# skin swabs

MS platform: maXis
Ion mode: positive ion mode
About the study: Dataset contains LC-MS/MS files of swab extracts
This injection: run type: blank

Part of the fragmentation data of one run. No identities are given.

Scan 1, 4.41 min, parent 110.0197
#m/z,Int.
98.513,100.00
89.509,21.56
110.021,15.76
88.508,10.31
83.082,2.01

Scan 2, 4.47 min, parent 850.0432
#m/z,Int.
807.997,100.00
678.283,22.41
808.993,22.20
655.998,19.45
809.059,18.60
190.846,17.97
228.125,17.97
488.220,16.92
695.981,16.06
204.107,15.01
382.160,15.01
302.051,14.79
469.867,14.38
367.128,14.16
708.754,14.16
582.024,13.75
370.939,13.53
377.032,13.11
379.005,13.11
622.917,13.11
404.225,11.84
732.444,11.84

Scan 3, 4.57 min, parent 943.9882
#m/z,Int.
943.986,100.00
309.934,17.21
186.121,15.23
736.895,14.95
623.320,12.98
782.680,11.99
267.195,11.43
622.753,11.29
684.577,10.30
754.778,10.30
449.944,9.59
598.759,9.59
855.898,9.45
896.069,9.45
666.847,9.31
364.235,9.03
598.616,8.75
281.991,7.62
828.995,7.20
860.751,7.20
502.291,7.05
515.778,7.05

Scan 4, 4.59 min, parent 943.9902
#m/z,Int.
943.987,100.00
763.652,19.74
703.997,17.85
174.129,14.07
871.373,11.90
208.097,11.03
540.587,10.74
273.110,10.30
228.124,10.16
522.063,10.02
627.311,10.02
340.020,9.58
351.834,9.00
836.714,8.86
340.976,8.71
902.874,8.56
222.086,8.42
824.848,8.13
855.760,7.69
826.518,7.55
531.852,7.40
838.013,7.40

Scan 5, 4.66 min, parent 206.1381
#m/z,Int.
206.141,100.00
102.055,20.97
188.127,17.92
170.088,6.54
170.124,5.52

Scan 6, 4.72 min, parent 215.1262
#m/z,Int.
105.055,100.00
87.062,17.70
106.059,11.30
198.967,7.89

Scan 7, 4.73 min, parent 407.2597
#m/z,Int.
105.056,100.00
215.129,39.23
106.060,17.38
146.081,17.05
359.994,16.72
345.238,13.90
187.118,12.25
278.065,10.60
145.077,9.94
347.832,9.27
362.795,8.44
299.074,7.29
232.988,6.62
340.065,3.31

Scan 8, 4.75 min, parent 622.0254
#m/z,Int.
622.028,100.00
246.913,12.45
509.059,10.11
311.947,9.58
241.947,8.23
228.110,8.15
558.014,8.06
524.148,7.52
540.018,7.34
331.937,7.25
415.950,6.81
312.942,6.45
248.907,6.09
437.823,6.09
544.929,5.91
229.916,5.82
385.874,5.82
587.824,5.55
411.990,5.46
393.974,5.37
289.939,5.28
367.962,5.19

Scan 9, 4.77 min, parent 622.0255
#m/z,Int.
622.030,100.00
274.932,15.42
530.857,10.30
478.994,8.78
393.972,7.89
291.151,7.71
268.999,7.44
477.713,7.26
185.982,6.90
471.927,6.81
540.016,6.81
247.945,6.09
349.977,5.91
371.949,5.91
225.928,5.65
331.946,5.47
321.028,5.20
336.958,4.93
440.932,4.93
269.938,4.57
605.390,4.57
338.019,4.48

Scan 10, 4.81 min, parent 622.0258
#m/z,Int.
622.023,100.00
455.989,10.52
177.114,10.06
309.956,9.59
541.005,8.29
475.921,7.73
540.013,7.73
283.157,7.54
340.814,7.17
578.994,7.07
266.929,6.89
552.907,6.80
393.986,6.61
581.126,6.61
336.958,6.43
548.326,5.96
337.108,5.87
373.953,5.87
374.863,5.87
540.065,5.87
413.976,5.59
270.067,5.49

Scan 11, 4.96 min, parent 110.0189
#m/z,Int.
110.023,100.00
84.945,74.32
99.015,56.64

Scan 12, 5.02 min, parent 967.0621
#m/z,Int.
922.016,100.00
923.017,29.81
943.165,14.65
384.168,9.47
226.166,7.67
321.944,7.50
949.022,7.32
164.913,7.23
551.785,6.37
601.122,6.29
361.230,6.03
651.950,6.03
821.490,5.86
891.096,5.86
266.068,5.69
868.677,5.69
433.923,5.60
704.689,5.43
255.859,5.34
411.951,5.34
612.985,5.08
428.946,4.65

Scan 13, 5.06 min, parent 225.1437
#m/z,Int.
203.995,100.00
97.966,95.20
201.730,17.75

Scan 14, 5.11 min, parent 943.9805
#m/z,Int.
888.127,100.00
228.116,55.07
120.107,44.36
927.481,40.29
895.950,37.73
712.382,34.18
158.092,33.16
337.182,31.12
401.834,31.12
607.732,31.12
455.176,29.59
561.724,28.56
323.134,27.54
802.451,25.50
736.983,24.49
788.834,23.46
913.537,21.42
766.355,20.91
671.568,20.41
852.929,20.41
516.075,17.34
537.184,16.33

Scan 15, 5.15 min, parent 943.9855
#m/z,Int.
943.989,100.00
228.124,31.25
896.611,23.78
405.937,14.76
713.027,13.89
625.870,11.98
97.047,11.80
750.836,11.46
268.115,11.11
388.065,10.77
309.112,9.38
533.191,8.86
840.861,8.68
854.951,7.98
838.852,7.64
650.882,7.46
673.000,7.46
631.956,6.42
826.958,6.42
824.817,5.90
845.565,5.90
885.397,3.99

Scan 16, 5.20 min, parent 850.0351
#m/z,Int.
808.012,100.00
565.855,72.62
437.185,65.27
712.558,37.89
808.170,37.89
161.027,36.84
239.161,36.84
521.961,35.25
723.403,33.69
751.823,33.69
676.990,32.64
563.968,31.05
704.983,30.00
434.168,27.36
813.400,27.36
817.651,26.84
726.910,25.25
460.004,21.05
675.961,21.05
810.000,20.00
812.009,19.47
553.306,18.95

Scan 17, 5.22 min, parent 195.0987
#m/z,Int.
167.071,100.00
195.101,97.75
95.049,62.70
166.104,32.79
99.984,32.47
152.082,27.32
139.055,26.37
176.033,26.37
168.074,24.44
167.112,4.50

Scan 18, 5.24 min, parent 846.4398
#m/z,Int.
437.191,100.00
415.213,79.79
432.237,46.14
416.225,29.08
433.221,26.68
416.253,23.80
808.089,21.40
807.997,18.75
441.967,18.51
245.944,16.82
605.421,16.82
745.026,16.10
573.161,15.87
281.137,13.70
843.005,13.70
368.744,13.46
526.996,12.74
119.088,12.02
677.057,11.54
486.580,9.86
553.804,9.86
452.555,9.61

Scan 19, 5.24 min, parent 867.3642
#m/z,Int.
453.170,100.00
454.185,41.70
453.095,17.98
712.914,16.41
347.182,15.61
337.104,14.62
426.165,12.84
299.029,12.26
309.198,11.66
599.076,11.07
438.191,10.47
729.356,9.69
860.697,8.30
592.083,8.11
652.645,7.71
592.727,6.92
679.026,6.92
847.420,6.92
565.066,6.52
675.950,5.73
795.073,4.35
453.691,3.16

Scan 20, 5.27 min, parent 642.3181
#m/z,Int.
437.194,100.00
439.199,31.91
332.748,17.77
303.040,16.82
438.203,13.33
363.265,13.17
319.314,13.01
360.983,11.43
381.227,10.79
569.993,8.41
500.776,7.62
338.838,6.67
623.773,6.19
595.062,4.13
595.121,3.81
354.900,2.54

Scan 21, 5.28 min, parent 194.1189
#m/z,Int.
194.121,100.00
147.047,20.28
95.067,20.08
153.932,12.94
113.938,10.62

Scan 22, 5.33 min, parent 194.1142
#m/z,Int.
194.117,100.00
134.890,18.12
111.045,12.33
189.017,11.57
140.915,10.05
167.079,8.53

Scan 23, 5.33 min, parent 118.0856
#m/z,Int.
118.087,100.00

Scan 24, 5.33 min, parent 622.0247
#m/z,Int.
622.033,100.00
186.023,10.38
353.131,9.18
165.950,8.88
227.918,8.48
540.009,7.68
476.991,7.29
294.984,6.99
269.930,6.29
311.949,6.29
482.112,6.19
290.930,5.99
292.929,5.99
493.376,5.99
410.847,5.89
310.935,5.39
373.966,5.39
410.799,5.19
189.961,4.99
297.204,4.89
578.011,4.79
154.020,4.69

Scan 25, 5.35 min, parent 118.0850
#m/z,Int.
118.085,100.00
98.515,12.72
115.964,11.64
105.520,8.87
107.653,2.07

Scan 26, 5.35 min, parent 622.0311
#m/z,Int.
287.948,100.00
331.008,100.00
331.951,90.94
586.092,87.90
215.921,84.86
418.236,83.83
187.947,74.77
204.970,73.74
555.002,73.74
418.971,71.73
503.966,69.72
188.010,68.69
375.326,66.69
561.175,66.69
588.004,66.69
322.026,65.65
477.972,60.61
332.941,59.58
437.030,59.58
560.979,53.53
311.939,50.52
375.947,50.52

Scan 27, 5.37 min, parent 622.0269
#m/z,Int.
622.033,100.00
558.014,16.16
269.930,11.56
392.046,9.87
309.960,9.68
620.328,9.21
433.970,8.55
280.975,7.14
341.834,6.11
228.903,6.02
300.989,6.02
478.996,6.02
287.942,5.92
341.002,5.73
550.659,5.45
602.097,5.45
620.381,5.45
579.202,5.36
265.989,5.26
521.505,5.08
454.300,4.89
245.929,4.61

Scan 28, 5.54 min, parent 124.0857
#m/z,Int.
124.086,100.00
79.017,31.88

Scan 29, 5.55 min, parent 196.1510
#m/z,Int.
196.152,100.00
173.134,50.63
155.124,38.62
109.099,14.94
156.127,14.76
125.023,14.21
91.056,11.47
184.786,11.29
191.141,10.75
167.071,9.66
152.931,8.38
174.217,6.19

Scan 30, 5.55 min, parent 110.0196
#m/z,Int.
98.512,100.00
99.536,48.02
99.508,39.36
95.682,31.47
